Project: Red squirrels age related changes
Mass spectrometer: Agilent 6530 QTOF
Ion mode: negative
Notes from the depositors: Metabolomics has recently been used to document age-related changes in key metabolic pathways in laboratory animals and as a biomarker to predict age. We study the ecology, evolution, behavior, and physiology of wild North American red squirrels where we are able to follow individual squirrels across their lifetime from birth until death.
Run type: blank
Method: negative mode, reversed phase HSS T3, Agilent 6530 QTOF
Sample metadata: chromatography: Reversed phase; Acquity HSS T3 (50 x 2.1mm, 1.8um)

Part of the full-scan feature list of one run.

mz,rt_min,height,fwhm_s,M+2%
274.056,3.64,1.6e3,5,-
278.073,3.64,1.4e3,4,-
370.078,3.66,5.2e3,6,-
487.112,3.66,2.3e3,7,-
303.071,3.66,1.6e3,5,-
264.039,3.66,1.3e3,4,-
221.092,3.66,5.1e3,6,-
301.064,3.66,2.3e3,9,-
249.087,3.66,2.3e3,8,-
649.207,3.66,1.9e3,5,-
870.260,3.66,1.8e3,6,-
145.050,3.67,8.9e3,9,-
273.065,3.67,7.0e3,9,-
655.225,3.67,3.1e3,6,101
491.118,3.67,2.7e3,7,-
493.120,3.67,1.5e3,7,-
433.145,3.68,4.7e3,6,-
841.305,3.68,3.2e3,5,68
243.051,3.68,3.0e3,7,-
489.109,3.68,2.7e3,8,-
651.205,3.68,2.4e3,6,51
497.139,3.68,2.3e3,8,76
116.052,3.68,2.3e3,6,-
191.020,3.68,2.1e3,7,-
839.310,3.68,1.8e3,5,-
870.256,3.68,1.8e3,5,76
659.217,3.68,1.7e3,6,-
204.213,3.68,1.5e3,6,-
523.140,3.68,1.4e3,7,-
61.989,3.68,1.3e3,7,-
665.179,3.68,1.3e3,5,93
499.063,3.69,1.3e3,6,-
299.071,3.70,4.1e3,8,-
262.043,3.70,2.2e3,8,-
253.062,3.71,3.6e3,8,-
265.034,3.71,2.0e3,8,-
526.233,3.71,2.4e3,7,-
339.058,3.72,2.2e3,12,-
333.040,3.72,1.9e3,11,-
382.101,3.74,1.4e3,4,-
